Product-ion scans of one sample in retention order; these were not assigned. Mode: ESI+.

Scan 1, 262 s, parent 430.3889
[430.3892, 9999],
[297.2781, 1306],
[174.1475, 1223],
[156.1384, 341],
[311.2915, 156],
[98.0973, 103],
[413.3573, 102],
[412.3673, 71],
[67.0556, 57]

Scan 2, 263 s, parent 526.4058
[177.0910, 9999],
[526.4011, 8529],
[327.1997, 2352],
[327.1842, 2281],
[133.0635, 2213],
[509.4010, 889],
[133.0841, 697],
[327.2177, 475],
[509.4249, 178]

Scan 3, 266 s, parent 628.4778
[628.4799, 9999],
[611.4334, 2444],
[177.0914, 2262],
[371.1038, 1963],
[355.0724, 1255],
[429.0892, 585],
[445.1157, 489],
[611.4905, 474],
[453.3600, 365],
[415.2249, 360],
[223.0600, 331],
[133.0647, 326],
[266.9986, 297],
[119.0846, 281],
[485.3603, 267],
[439.3538, 211],
[207.0318, 203],
[485.3355, 200]

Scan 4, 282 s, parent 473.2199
[417.1596, 9999],
[473.2221, 4130],
[361.0961, 1082],
[147.0206, 950],
[305.0340, 459],
[165.0311, 377],
[229.0026, 365],
[147.1170, 330],
[210.9919, 251],
[335.1781, 202],
[361.1913, 145],
[117.0101, 138],
[159.0202, 128],
[279.1140, 123],
[223.0518, 106]

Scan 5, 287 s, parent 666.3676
[666.3665, 9999],
[621.3090, 9901],
[509.1828, 1035],
[565.2459, 760],
[453.1226, 256],
[433.1523, 253],
[335.1774, 167],
[279.1141, 140],
[271.2040, 129],
[223.0531, 104]

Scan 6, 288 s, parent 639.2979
[622.3098, 9999],
[566.2489, 3689],
[510.1867, 2961],
[509.1837, 2252],
[621.3079, 1605],
[565.2465, 1191],
[454.1255, 1139],
[336.1808, 967],
[453.1215, 911],
[335.1772, 853],
[279.1147, 756],
[223.0521, 632],
[280.1179, 571],
[272.2091, 568],
[271.2056, 494],
[224.0554, 333],
[623.9432, 285],
[620.3160, 264]

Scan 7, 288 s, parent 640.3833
[623.3132, 9999],
[511.1905, 2851],
[567.2530, 2705],
[510.1874, 1756],
[622.3122, 1092],
[566.2496, 801],
[455.1288, 618],
[454.1252, 541],
[336.1803, 398],
[280.1178, 321],
[509.1834, 305],
[223.0519, 295],
[337.1831, 295],
[279.1144, 275],
[224.0556, 243],
[335.1766, 243],
[272.2088, 233],
[281.1208, 179]

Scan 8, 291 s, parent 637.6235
[621.3092, 9999],
[509.1853, 2915],
[565.2475, 2090],
[453.1218, 688],
[335.1791, 473],
[279.1140, 355],
[223.0536, 322],
[271.2058, 312],
[620.2977, 187],
[397.0617, 139],
[215.1432, 125],
[622.3149, 102]

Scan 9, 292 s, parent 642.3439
[625.3204, 9999],
[642.3480, 1535],
[513.1965, 1092],
[569.2623, 1057],
[512.1938, 1036],
[624.3200, 978],
[568.2573, 534],
[456.1307, 304],
[511.1892, 300],
[457.1353, 229],
[567.2567, 159],
[337.1807, 141],
[338.1888, 124],
[281.1219, 117],
[280.1201, 113],
[455.1346, 107]

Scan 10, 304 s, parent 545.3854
[545.3907, 9999],
[527.4064, 1333],
[59.0621, 1116],
[195.0355, 608],
[59.0743, 223]

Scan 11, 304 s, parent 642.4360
[625.4066, 9999],
[642.4352, 5053],
[385.2943, 1088],
[625.3182, 920],
[105.0707, 903],
[505.3510, 676],
[601.4235, 475],
[519.3444, 316],
[119.0834, 212],
[519.3170, 189],
[105.0843, 156],
[129.0557, 142],
[625.3026, 139],
[625.0226, 138],
[501.3282, 124],
[65.0395, 112]

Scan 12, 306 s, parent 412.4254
[59.0631, 9999],
[412.4303, 8276],
[395.2622, 1817],
[395.3945, 1048],
[311.0175, 656],
[232.9802, 651],
[354.3755, 583],
[100.1142, 403],
[293.0038, 371],
[87.0447, 340],
[352.0497, 334],
[395.3414, 308],
[117.0916, 277],
[292.9835, 265],
[394.4053, 246],
[203.1294, 221],
[195.0371, 217],
[218.0190, 195]

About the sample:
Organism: Homo sapiens
Run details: clinical group: no significant arthralgia, stayed on therapy; method: positive mode; treatment: aromatase inhibitor therapy; material: serum; time: 3 months
Title: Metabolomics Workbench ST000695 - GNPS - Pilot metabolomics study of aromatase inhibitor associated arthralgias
